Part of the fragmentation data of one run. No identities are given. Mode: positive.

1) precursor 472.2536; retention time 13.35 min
- +++ (> 30 %): 116.0530	129.9872	170.0983	172.1194	173.1181	174.1099	200.9541	265.9654	286.0376	288.0359	310.3128	336.9362	395.1585	469.3651	470.3756	470.5641
- ++ (10–30 %): 197.9824	469.4810

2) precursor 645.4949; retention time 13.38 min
- +++ (> 30 %): 645.4897
- + (≤ 10 %): 116.0531	121.0672	128.1466	151.1318	173.0769	204.0957	265.2113	332.8839	339.1916	352.8027	365.2044	437.8780	449.3335	473.0994	602.4528	643.4278	643.5138

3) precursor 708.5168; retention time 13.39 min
- +++ (> 30 %): 439.2020	495.2658	496.2711	551.3297	552.3376	663.4560	664.4545	708.5132
- ++ (10–30 %): 150.1312	173.0777	184.0732	327.0816	440.2047	563.5411	607.4001	608.3887	665.4592	706.6216

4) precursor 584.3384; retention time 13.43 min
- +++ (> 30 %): 584.3344
- ++ (10–30 %): 116.0552	156.1364	172.1158	282.2765	283.2816	341.2646	363.2452	395.2153	455.1834	582.3981	582.4926
- + (≤ 10 %): 150.1288	184.1174	186.1321	300.2878	538.5184	581.4790

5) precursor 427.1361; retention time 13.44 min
- +++ (> 30 %): 116.0530	120.0882	128.1438	158.9620	161.1272	170.9713	172.1141	173.1275	181.9841	204.0889	216.9761	218.0680	236.0547	312.8289	318.0176	365.1816	389.3418	425.2397

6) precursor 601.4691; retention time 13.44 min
- +++ (> 30 %): 150.1276	601.4662
- ++ (10–30 %): 123.9462	125.0142	128.1443	283.2628	285.1181	301.2898	362.9262	390.1119	423.0224	439.1158	511.3746	545.3727	560.4865	587.4534	598.8873	599.3777

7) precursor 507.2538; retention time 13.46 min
- +++ (> 30 %): 95.0460	150.1274	269.2193	289.2630	294.0927	318.1311	320.1327	336.1397	425.2068	439.2992	459.2209	463.3070	463.3540	464.3228	464.3600	504.4480	505.4490	507.2553

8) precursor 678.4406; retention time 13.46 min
- +++ (> 30 %): 150.1268	463.3078	537.5248	675.4364	678.4332
- ++ (10–30 %): 151.1391	200.9482	218.9136	226.9518	319.1436	336.9302	464.3046	471.1016	489.3148	507.2542	538.5211	663.4570	676.4575

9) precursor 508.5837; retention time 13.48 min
- +++ (> 30 %): 508.5811
- ++ (10–30 %): 150.1279	506.4642
- + (≤ 10 %): 107.0892	116.0530	151.1294	213.1819	302.1678	303.2365	381.3332	438.3362	442.2992	445.3011	464.3442	490.2818	505.3581	506.3457	506.3783

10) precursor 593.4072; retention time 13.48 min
- +++ (> 30 %): 150.1272	593.4043
- ++ (10–30 %): 123.0924	129.0583	151.1314	173.0856	252.8767	296.0721	310.3312	311.2925	312.3187	388.8667	440.0629	481.2781	549.5074	590.5628	591.4033	591.4786

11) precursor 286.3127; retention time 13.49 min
- +++ (> 30 %): 284.2908	286.3098
- ++ (10–30 %): 217.9152	268.3025	284.1443
- + (≤ 10 %): 284.7955

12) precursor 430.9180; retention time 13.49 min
- +++ (> 30 %): 226.9529
- ++ (10–30 %): 90.9753	158.9632	175.1128	188.1403	215.1740	218.9211	221.1410	229.1918	279.1378	301.9914	393.2983	396.1491	429.3139
- + (≤ 10 %): 150.1304	204.1867	209.0987	402.3205

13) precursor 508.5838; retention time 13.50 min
- +++ (> 30 %): 508.5801
- + (≤ 10 %): 116.0488	163.1139	172.1199	200.9605	226.9498	306.2778	381.3334	437.1164	439.1493	441.2910	462.2883	466.3235	505.3775	505.4415	506.3404	506.4611	506.7939

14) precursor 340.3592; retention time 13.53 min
- +++ (> 30 %): 340.3573
- ++ (10–30 %): 135.0020	338.1203	338.3404
- + (≤ 10 %): 140.1435	151.1318	184.0761	184.1193	188.0203	270.3045	270.9847	273.9815	296.0311	311.1662	319.0760	338.1844

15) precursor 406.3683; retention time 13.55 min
- +++ (> 30 %): 406.3654
- ++ (10–30 %): 122.1096	135.0009	145.1012	167.9970	173.1302	184.0751	185.0712	200.9449	202.9913	249.2194	264.2617	265.2666	270.9813	363.3093	404.1909	404.2872
- + (≤ 10 %): 252.8740

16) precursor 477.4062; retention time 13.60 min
- +++ (> 30 %): 477.4049
- ++ (10–30 %): 475.3176
- + (≤ 10 %): 135.0015	167.9972	197.1282	202.9887	216.0101	217.1025	233.1440	257.9312	354.9746	433.3552	441.3015	457.3938	461.3408	474.3984	475.1059	475.4001

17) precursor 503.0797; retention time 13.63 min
- +++ (> 30 %): 463.3534	464.3576
- ++ (10–30 %): 130.1618	159.1051	172.1130	204.0913	207.1407	226.9468	370.3455	417.2729	441.2913	460.3434	461.3370	462.3425	465.3141	501.3373	501.3822	501.5090

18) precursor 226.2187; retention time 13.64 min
- +++ (> 30 %): 145.9534	158.9658	210.1157	211.1468	224.1938
- ++ (10–30 %): 143.9575

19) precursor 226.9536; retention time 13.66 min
- +++ (> 30 %): 90.9772	113.9339	122.0942	143.9623	168.0795	183.0946	184.1004	184.2027	184.9845	198.1099	211.0949
- ++ (10–30 %): 148.9573

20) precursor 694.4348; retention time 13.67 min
- +++ (> 30 %): 424.1395	425.1420	694.4296
- ++ (10–30 %): 131.0465	150.1242	164.9286	311.2892	332.1468	337.1823	394.1276	400.1480	426.1368	459.2593	497.2869	560.4988	653.5539	691.4754	692.4841

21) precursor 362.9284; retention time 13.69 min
- +++ (> 30 %): 284.2943
- ++ (10–30 %): 102.0909	158.9633	226.9511
- + (≤ 10 %): 128.1084	150.1305	159.9724	212.2446	214.2265	221.1117	283.1659	305.1297	360.3309	361.1467	361.2299	361.3358

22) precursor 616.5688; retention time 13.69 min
- +++ (> 30 %): 150.1275	616.5647
- ++ (10–30 %): 151.1293	215.1013	217.0982	234.0351	271.2512	380.2268	425.4002	441.3002	544.4022	571.4155	596.5135	600.4328	601.4280	613.4473	614.4647	614.5209

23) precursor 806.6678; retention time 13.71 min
- +++ (> 30 %): 184.0723	441.2943	442.3009
- ++ (10–30 %): 150.1279	217.1044	226.9532	388.3543	417.0717	443.3067	726.5932	748.5419
- + (≤ 10 %): 172.1131	252.8741	325.1592	349.2385	367.2691	443.3467	804.5889

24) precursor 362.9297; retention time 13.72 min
- +++ (> 30 %): 226.9528	284.2936
- ++ (10–30 %): 116.1068	122.0723	135.1032	145.0989	158.9672	197.9645	240.7378	276.9579	285.2998	343.2210	360.3302
- + (≤ 10 %): 232.2180	284.2352	287.2663	360.2811	361.1429

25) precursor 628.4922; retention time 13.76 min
- +++ (> 30 %): 560.4985	561.5041
- ++ (10–30 %): 150.1265	173.0768
- + (≤ 10 %): 130.1596	134.0965	151.1324	274.1563	352.9038	562.5041	563.4650	586.4854	625.4531	626.5629

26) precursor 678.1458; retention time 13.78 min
- +++ (> 30 %): 206.0103	379.1510	678.1362
- ++ (10–30 %): 150.1277	156.1375	172.1164	173.0291	207.0128	208.0019	237.9847	314.0591	409.0793	473.0392	505.0014	506.9939	675.2833	675.4463	675.5792

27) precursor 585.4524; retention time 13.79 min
- +++ (> 30 %): 130.1551	150.1275	282.2823	583.4277	583.4883	585.4491
- ++ (10–30 %): 171.0495	204.0874	282.3326	333.1566	352.8928	430.9078	502.4889	503.5066	518.4735	539.3757	540.5457	583.2985

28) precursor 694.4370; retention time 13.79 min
- +++ (> 30 %): 150.1284	424.1379	425.1507	426.1485	560.5016	561.5096	694.4326
- ++ (10–30 %): 175.1077	240.1893	315.1638	326.2942	368.0916	399.1657	550.4950	690.7888	691.4499	692.5931	692.6999

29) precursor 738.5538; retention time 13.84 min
- +++ (> 30 %): 738.5472
- ++ (10–30 %): 150.1274	173.0767	174.1109	735.6132
- + (≤ 10 %): 152.1317	158.9645	164.0086	184.0749	185.0765	344.1143	656.0527	710.7845	735.4848	736.3349	736.4996	736.5891	736.6681

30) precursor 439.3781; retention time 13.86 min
- +++ (> 30 %): 439.3716
- ++ (10–30 %): 437.2319	437.3990
- + (≤ 10 %): 163.0759	168.9969	172.1194	184.1682	218.9214	237.1632	282.1923	300.3030	339.0308	399.3607	412.2737	421.3505	422.3397	436.3308	437.3598

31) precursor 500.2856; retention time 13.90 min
- +++ (> 30 %): 500.2829
- ++ (10–30 %): 310.3130	311.3100	461.3381	497.5717
- + (≤ 10 %): 158.9630	166.0860	167.9945	226.9529	418.2836	455.4266	457.3361	459.3296	462.3476	475.3752	497.3140	498.4059	498.6641

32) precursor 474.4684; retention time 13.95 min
- +++ (> 30 %): 310.3083	474.4641
- ++ (10–30 %): 135.0047	136.0045	151.1270	172.1157	194.1218	200.9523	216.1533	270.9833	286.0296	311.3156	431.3418	434.9986	441.2662	444.3402	472.1101	472.3949

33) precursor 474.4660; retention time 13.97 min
- +++ (> 30 %): 310.3076	433.3461	474.4635
- ++ (10–30 %): 116.0553	117.0543	118.0512	135.0017	136.0091	172.1148	173.1249	200.9521	412.9889	434.3465	442.2451	451.3567	457.3550	472.1218	472.4738

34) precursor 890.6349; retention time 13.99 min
- +++ (> 30 %): 822.6373	823.6495
- ++ (10–30 %): 156.1394	164.1399	200.9663	218.1153	226.9510	263.0478	392.2929	488.3102	549.3541	562.4218	637.4588	824.6479	844.6060	886.7222	887.7647	888.5681

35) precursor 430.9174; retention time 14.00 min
- +++ (> 30 %): 158.9641	226.9507
- ++ (10–30 %): 90.9773	135.0061	135.1171	158.7991	170.9558	177.0487	236.1405	305.1958	348.2796	354.3111	362.9378	364.0420	368.3569	371.3345	429.2715	429.3159

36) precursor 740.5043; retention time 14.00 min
- +++ (> 30 %): 150.1293	173.0787	674.6050	675.6075	737.6185
- ++ (10–30 %): 127.0766	172.1158	218.1064	243.2113	260.0834	324.1623	588.5398	603.5237	684.4849	738.5201	738.6182	738.6736	740.5099

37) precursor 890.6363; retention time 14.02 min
- +++ (> 30 %): 822.6440	823.6433
- ++ (10–30 %): 117.8374	158.9648	824.6423	886.7806	887.5508	887.7119	888.5732	890.6412
- + (≤ 10 %): 239.0304	270.9893	301.1833	319.0092	342.9633	527.0783	613.5344	707.6429

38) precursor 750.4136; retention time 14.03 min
- +++ (> 30 %): 150.1274	709.3831	710.3796	711.3814
- ++ (10–30 %): 172.1185	173.0755	226.9532	271.0811	695.3516	712.3734	747.5637	748.5145
- + (≤ 10 %): 135.1033	136.1077	197.0836	709.2320	746.6015	748.2505

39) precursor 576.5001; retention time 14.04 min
- +++ (> 30 %): 576.4971
- ++ (10–30 %): 284.2650	323.2562	533.3278	574.5281
- + (≤ 10 %): 168.1005	184.0737	185.9497	218.1595	254.2415	255.2471	282.2827	283.2655	406.1747	535.3130	573.5117	574.3380	574.4502

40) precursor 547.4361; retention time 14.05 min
- +++ (> 30 %): 109.1006	130.0735	135.1033	136.1138	150.1262	275.1956	287.2362	289.2568	298.2959	310.3669	311.2791	369.3089	398.3752	409.9174	508.5526	509.5478	545.3601	545.4037

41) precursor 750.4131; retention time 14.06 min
- +++ (> 30 %): 709.3795	710.3856	711.3820
- ++ (10–30 %): 150.1264	693.3527	694.3355	695.3467	712.3745
- + (≤ 10 %): 107.0877	151.1312	550.5865	747.5756	747.6827	748.3189	748.5225	748.6783	748.7545	750.4145

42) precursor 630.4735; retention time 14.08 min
- +++ (> 30 %): 630.4682
- ++ (10–30 %): 112.1186	124.0149	150.1289	172.1183	205.9852	206.1023	227.1508	279.1946	341.2034	430.9076	466.4268	564.4938	588.5304	589.4910	627.4440	628.4612	628.5855

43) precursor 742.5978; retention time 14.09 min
- +++ (> 30 %): 136.1120	150.1281	151.1340	173.0790	266.1717	674.6088	675.6139	739.6006	740.4998
- ++ (10–30 %): 120.0843	174.0805	229.1897	474.9369	703.5819	738.6069	739.5598	739.6433	740.8389

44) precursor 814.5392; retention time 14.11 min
- +++ (> 30 %): 150.1277	814.5336
- ++ (10–30 %): 118.0620	136.1113	151.1326	184.0711	215.1450	266.0483	674.6072	675.6104	775.5647	810.6234	811.5471	811.5613	811.5826	811.6232
- + (≤ 10 %): 319.2362	743.5351

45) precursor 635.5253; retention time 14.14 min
- +++ (> 30 %): 150.1265	633.5001
- ++ (10–30 %): 151.1269	156.1369	226.9518	276.9446	311.3209	417.2592	430.9013	431.0793	564.3773	597.4692	632.5016	632.5499	632.5898	633.4648	633.5743	633.6061

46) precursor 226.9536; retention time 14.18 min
- +++ (> 30 %): 97.1041	128.1411	128.9613	151.1222	153.0513	153.1350	154.0698	158.9596	159.9724	160.9581	166.1629	169.0764	182.0809	184.1653	187.1019	211.1268	225.1386	225.2024

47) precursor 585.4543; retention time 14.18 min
- +++ (> 30 %): 585.4485
- ++ (10–30 %): 150.1282	282.2738	511.3804	582.5107	583.4283	583.4753	583.5062
- + (≤ 10 %): 107.9664	169.9892	310.3280	344.1617	528.3764	529.4006	543.4486	544.2582	582.6101	583.1542

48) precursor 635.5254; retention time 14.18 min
- +++ (> 30 %): 150.1290	151.1295	164.1399	179.0669	217.1920	362.9235	396.9301	430.9099	522.1459	569.4617	593.0334	597.4556	632.4854	632.5554	632.6179	633.4909	633.5453	633.5525

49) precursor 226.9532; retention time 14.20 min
- +++ (> 30 %): 97.1025	98.1108	112.1229	132.0670	158.9622	166.1681	168.8727	171.0938	181.1503	183.0975	184.1762	184.2069	185.1092	186.1233	208.1790	210.1160	212.1171	225.1410

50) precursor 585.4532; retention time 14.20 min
- +++ (> 30 %): 585.4497
- ++ (10–30 %): 150.1275	529.3845
- + (≤ 10 %): 116.0532	151.1296	152.1343	159.0902	175.0709	207.1495	218.9155	225.1547	226.9590	267.1858	278.1084	530.3850	582.4146	582.5814	583.4335

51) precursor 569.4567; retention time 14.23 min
- +++ (> 30 %): 569.4554
- ++ (10–30 %): 150.1285	158.9607	566.5635	567.4327
- + (≤ 10 %): 122.0966	143.0900	184.8874	205.2007	268.2932	282.2767	310.3085	362.9214	520.5825	566.4223	566.4814	567.5624	567.6053

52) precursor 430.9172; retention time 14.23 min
- +++ (> 30 %): 226.9537	390.3709
- ++ (10–30 %): 362.9262	391.3763	392.3722	429.3185	429.3810
- + (≤ 10 %): 136.0186	150.1258	158.9623	236.0521	322.9562	385.2810	390.4193	391.0645	428.3422	428.4219	429.2240

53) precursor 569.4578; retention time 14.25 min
- +++ (> 30 %): 569.4539
- ++ (10–30 %): 150.1264	567.4664
- + (≤ 10 %): 146.1004	226.9521	261.1567	265.9643	282.3133	283.3303	284.2679	310.3124	362.9284	391.3596	520.5834	566.5781	567.2466	567.4116	567.5805

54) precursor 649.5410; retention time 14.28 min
- +++ (> 30 %): 649.5364
- ++ (10–30 %): 150.1279	323.2549	646.6077	646.6404	647.4567	647.4738	647.5082
- + (≤ 10 %): 169.9660	173.0806	174.0875	264.2695	359.2188	362.9456	381.0929	606.3267	646.6257	647.8115

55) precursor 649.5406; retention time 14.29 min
- +++ (> 30 %): 647.4300	649.5320
- ++ (10–30 %): 121.1046	136.1114	150.1267	150.1599	264.2680	323.2544	607.4982	608.4948	611.4524	632.6391	633.6392	646.4376	646.5129	646.6240	647.5311	647.6246

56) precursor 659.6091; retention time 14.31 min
- +++ (> 30 %): 150.1270	151.1319	659.6045
- ++ (10–30 %): 135.1008	198.1102	202.9887	245.2306	278.9337	307.7149	424.2806	537.6349	588.5369	589.5109	618.4786	621.3872	632.4244	656.1709	657.5971

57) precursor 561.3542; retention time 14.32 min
- +++ (> 30 %): 150.1293	310.3107	354.9000	372.2361	558.4993	558.5547	559.4209	559.4856	559.5615	561.3519
- ++ (10–30 %): 294.2266	302.1547	311.3129	374.2270	375.2405	376.2330	492.4093	559.3790

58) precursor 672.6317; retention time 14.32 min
- +++ (> 30 %): 136.1128	150.1297	173.0760	672.6345
- ++ (10–30 %): 135.1057	151.1331	158.9573	226.9526	281.2072	365.9930	451.2730	582.3816	604.5377	614.5850	625.5320	670.4699	670.5521	670.6166

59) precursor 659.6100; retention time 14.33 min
- +++ (> 30 %): 150.1280	659.6085
- ++ (10–30 %): 122.0901	135.1427	136.1103	151.1264	226.9509	254.0626	320.8639	336.7192	369.2517	473.1092	521.4161	642.5346	656.6147	657.4743	657.5311	657.6102

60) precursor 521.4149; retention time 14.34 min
- +++ (> 30 %): 521.4126
- ++ (10–30 %): 270.2805	270.3096	310.3115	483.3569
- + (≤ 10 %): 111.1159	135.0092	150.1384	213.1156	271.2885	284.2883	285.2918	452.3560	477.4132	479.3262	518.4673	519.3730	519.4588

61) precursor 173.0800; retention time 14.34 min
- +++ (> 30 %): 173.0789
- + (≤ 10 %): 120.0776	120.1037	157.0861	160.1095	160.2094	161.1251

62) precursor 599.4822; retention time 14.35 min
- +++ (> 30 %): 150.1297	597.4604	599.4801
- ++ (10–30 %): 120.0841	151.1322	158.9660	226.9499	252.1819	263.2806	269.2559	354.3416	559.5284	596.5799
- + (≤ 10 %): 151.1004	317.1282	430.8983	464.9032	557.4614

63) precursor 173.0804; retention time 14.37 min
- +++ (> 30 %): 173.0786
- ++ (10–30 %): 106.0785
- + (≤ 10 %): 104.0508	117.0566	132.0693	148.1135	148.9794	158.0995	159.0927	160.9683

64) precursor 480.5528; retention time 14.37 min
- +++ (> 30 %): 480.5496
- ++ (10–30 %): 199.1799	217.1908	478.4786
- + (≤ 10 %): 127.1103	147.0859	156.1391	156.9088	196.2044	200.1800	211.1183	226.9487	256.3132	317.1526	320.9991	435.3627	436.3516	477.4008

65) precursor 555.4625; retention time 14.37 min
- +++ (> 30 %): 555.4570
- ++ (10–30 %): 138.1202	142.1629	150.1289	158.9682	201.9607	226.9501	227.9646	242.9477	244.0968	261.1341	278.2844	303.1966	511.3839	551.6377	552.3737	553.4152	553.5017

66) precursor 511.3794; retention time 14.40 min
- +++ (> 30 %): 508.5797	509.5834	511.3768
- ++ (10–30 %): 135.0023	469.3529	471.3590	492.5515	508.4808	509.3631	509.4895
- + (≤ 10 %): 157.0634	216.1797	226.9500	257.3050	363.1729	473.3683	506.4045	509.4211

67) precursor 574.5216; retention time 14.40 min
- +++ (> 30 %): 150.1270	574.5137
- ++ (10–30 %): 90.9784	120.0796	121.0980	136.1090	148.1134	151.1320	167.9946	260.9475	270.9758	515.4328	515.8938	532.4620	536.5772	572.4359	572.5211	572.5847

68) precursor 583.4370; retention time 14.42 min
- +++ (> 30 %): 282.2800	583.4339
- ++ (10–30 %): 135.0015	150.1281	483.3378	581.4484
- + (≤ 10 %): 116.0553	172.1132	187.0690	283.2815	300.2788	324.2698	407.9572	447.9303	484.3450	498.3819	539.4277	581.5233

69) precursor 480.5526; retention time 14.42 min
- +++ (> 30 %): 480.5524
- ++ (10–30 %): 249.9269	256.2990	258.2764	439.1330	478.3396	478.4283
- + (≤ 10 %): 116.0532	135.0038	189.1520	212.1344	218.9302	228.2711	324.1695	436.3723	441.1245	441.3293	477.4821

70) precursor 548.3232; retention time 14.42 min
- +++ (> 30 %): 359.2035
- ++ (10–30 %): 150.1296	264.2747	299.1790	311.2929	360.2029	361.2007	362.1971	507.3753	510.3692	545.4585	545.5170	545.5543	546.4238	546.5049	548.3215
- + (≤ 10 %): 215.0546	301.1783

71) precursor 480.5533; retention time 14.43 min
- +++ (> 30 %): 480.5502
- + (≤ 10 %): 90.9774	134.9993	203.1731	204.1103	210.8929	216.9150	216.9355	242.2937	254.2846	256.3021	297.9111	366.2099	436.3434	437.3834	438.9540	476.4306	477.4781

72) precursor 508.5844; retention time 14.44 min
- +++ (> 30 %): 508.5791
- ++ (10–30 %): 226.9486	282.2861	505.4535	506.4727
- + (≤ 10 %): 116.0511	245.2986	254.2490	256.2624	258.2926	268.2997	302.9854	319.2651	453.4103	492.5681	493.5492	505.5103	506.4260

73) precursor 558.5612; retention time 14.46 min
- +++ (> 30 %): 150.1288	216.9200	226.9542	556.4864	558.5569
- ++ (10–30 %): 131.0833	135.1104	172.1187	183.0682	255.2505	290.1174	352.9023	392.3449	431.3489	516.4192	555.4655	556.3415	556.4348

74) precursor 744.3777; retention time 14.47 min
- +++ (> 30 %): 150.1274	151.1332	384.1475	741.4979
- ++ (10–30 %): 129.9874	200.9526	212.1046	352.1761	474.9380	510.1789	510.8534	521.6014	603.5270	604.5427	672.6203	673.6379	741.7094	742.4908

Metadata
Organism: Streptococcus gordonii
Acquired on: maXis
Material: biofilm extract
Study: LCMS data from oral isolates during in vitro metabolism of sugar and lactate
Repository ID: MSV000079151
